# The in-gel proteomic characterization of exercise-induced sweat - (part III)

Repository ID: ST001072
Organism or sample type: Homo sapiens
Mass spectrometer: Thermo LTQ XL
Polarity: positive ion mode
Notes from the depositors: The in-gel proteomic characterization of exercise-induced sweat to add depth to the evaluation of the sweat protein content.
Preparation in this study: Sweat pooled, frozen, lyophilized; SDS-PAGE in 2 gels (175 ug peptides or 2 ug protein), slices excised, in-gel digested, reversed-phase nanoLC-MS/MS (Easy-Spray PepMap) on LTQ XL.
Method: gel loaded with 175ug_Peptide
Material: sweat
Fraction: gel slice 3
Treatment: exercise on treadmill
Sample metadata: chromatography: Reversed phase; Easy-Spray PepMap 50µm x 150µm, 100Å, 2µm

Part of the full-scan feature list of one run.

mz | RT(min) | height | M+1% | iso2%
1278.816 | 46.60 | 1.4e5 | 85 | -
1449.872 | 46.60 | 8.8e4 | 92 | -
1369.848 | 46.60 | 8.1e4 | 160 | -
1607.720 | 46.60 | 5.5e4 | 48 | -
1449.621 | 46.60 | 5.0e4 | 210 | -
1154.500 | 46.60 | 4.7e4 | - | -
1607.386 | 46.60 | 4.1e4 | 83 | -
1165.529 | 46.60 | 3.7e4 | 111 | -
1705.085 | 46.60 | 3.6e4 | - | -
1704.751 | 46.60 | 3.6e4 | - | -
1810.860 | 46.60 | 2.7e4 | - | -
1704.416 | 46.60 | 2.7e4 | 123 | -
1377.348 | 46.60 | 2.7e4 | - | -
1297.328 | 46.60 | 2.6e4 | 107 | -
1431.656 | 46.60 | 2.5e4 | - | -
1114.186 | 46.60 | 2.5e4 | - | -
1369.598 | 46.60 | 2.4e4 | - | -
512.198 | 46.75 | 7.6e4 | 20 | -
1330.087 | 46.75 | 2.4e4 | - | -
1403.115 | 46.90 | 3.2e4 | - | -
1602.721 | 46.90 | 3.0e4 | - | -
1366.350 | 47.05 | 6.7e4 | - | -
1293.326 | 47.05 | 4.6e4 | - | -
1202.043 | 47.05 | 4.5e4 | - | -
1453.384 | 47.05 | 2.8e4 | - | -
1367.104 | 47.05 | 2.6e4 | - | -
1161.530 | 47.05 | 2.6e4 | - | -
1391.726 | 47.52 | 2.4e4 | - | -
1087.581 | 48.59 | 3.7e5 | 56 | -
579.293 | 48.59 | 6.9e4 | - | -
728.431 | 48.59 | 5.1e4 | - | -
360.156 | 48.59 | 3.3e4 | - | -
1530.410 | 48.74 | 6.2e4 | 23 | -
1606.931 | 48.74 | 6.0e4 | 47 | -
1566.672 | 48.74 | 4.1e4 | 102 | -
1566.923 | 48.74 | 3.7e4 | 114 | -
1238.302 | 48.74 | 3.5e4 | 110 | -
1530.911 | 48.74 | 3.0e4 | - | -
1402.865 | 48.74 | 2.8e4 | - | -
1534.407 | 48.74 | 2.7e4 | - | -
1431.992 | 48.74 | 2.7e4 | - | -
366.140 | 48.90 | 1.0e6 | 14 | -
657.236 | 48.90 | 9.3e5 | 26 | 5
1438.875 | 48.90 | 6.1e5 | 100 | -
1438.624 | 48.90 | 4.3e5 | 154 | -
1274.817 | 48.90 | 2.5e5 | 27 | -
1366.100 | 48.90 | 2.5e5 | 31 | -
1274.567 | 48.90 | 1.7e5 | 147 | -
1366.602 | 48.90 | 1.7e5 | - | -
1365.850 | 48.90 | 1.5e5 | 141 | -
1275.319 | 48.90 | 1.5e5 | - | -
1445.873 | 48.90 | 1.3e5 | 114 | -
1438.373 | 48.90 | 1.2e5 | - | -
1202.044 | 48.90 | 1.1e5 | 82 | -
1445.622 | 48.90 | 1.0e5 | 118 | -
1234.304 | 48.90 | 1.0e5 | 24 | -
528.193 | 48.90 | 8.3e4 | 15 | -
1293.325 | 48.90 | 8.2e4 | - | -
1234.053 | 48.90 | 8.2e4 | 111 | -
1201.792 | 48.90 | 8.2e4 | 142 | -
1161.530 | 48.90 | 7.2e4 | 17 | -
1151.502 | 48.90 | 7.1e4 | - | -
1365.600 | 48.90 | 6.5e4 | - | -
1274.316 | 48.90 | 6.2e4 | - | -
1151.702 | 48.90 | 6.1e4 | - | -
1699.754 | 48.90 | 5.8e4 | - | -
1699.420 | 48.90 | 5.6e4 | 47 | -
1151.301 | 48.90 | 5.5e4 | - | -
685.231 | 48.90 | 5.3e4 | 38 | -
1530.158 | 48.90 | 5.1e4 | 106 | -
1162.031 | 48.90 | 4.7e4 | - | -
1281.817 | 48.90 | 4.6e4 | 25 | -
1161.280 | 48.90 | 4.6e4 | 153 | -
1234.805 | 48.90 | 4.5e4 | - | -
1201.576 | 48.90 | 4.4e4 | 132 | -
1377.974 | 48.90 | 4.4e4 | - | -
1499.351 | 48.90 | 4.2e4 | - | -
1699.087 | 48.90 | 4.0e4 | 131 | -
1607.432 | 48.90 | 4.0e4 | - | -
1293.075 | 48.90 | 3.7e4 | 119 | -
819.289 | 48.90 | 3.6e4 | 41 | -
1606.679 | 48.90 | 3.6e4 | 175 | -
1499.684 | 48.90 | 3.6e4 | - | -
1377.639 | 48.90 | 3.5e4 | 39 | -
1201.543 | 48.90 | 3.4e4 | - | -
1293.827 | 48.90 | 3.4e4 | - | -
1165.278 | 48.90 | 3.4e4 | 98 | -
1445.371 | 48.90 | 3.3e4 | - | -
1875.391 | 48.90 | 3.3e4 | 126 | -
1645.734 | 48.90 | 3.2e4 | - | -
1480.010 | 48.90 | 3.2e4 | 223 | -
1700.823 | 48.90 | 3.2e4 | - | -
1646.072 | 48.90 | 3.1e4 | - | -
1165.528 | 48.90 | 3.1e4 | - | -
1252.813 | 48.90 | 3.1e4 | - | -
1151.902 | 48.90 | 3.0e4 | - | -
1378.308 | 48.90 | 2.8e4 | - | -
1601.721 | 48.90 | 2.7e4 | 353 | -
1500.017 | 48.90 | 2.7e4 | - | -
1449.381 | 48.90 | 2.7e4 | - | -
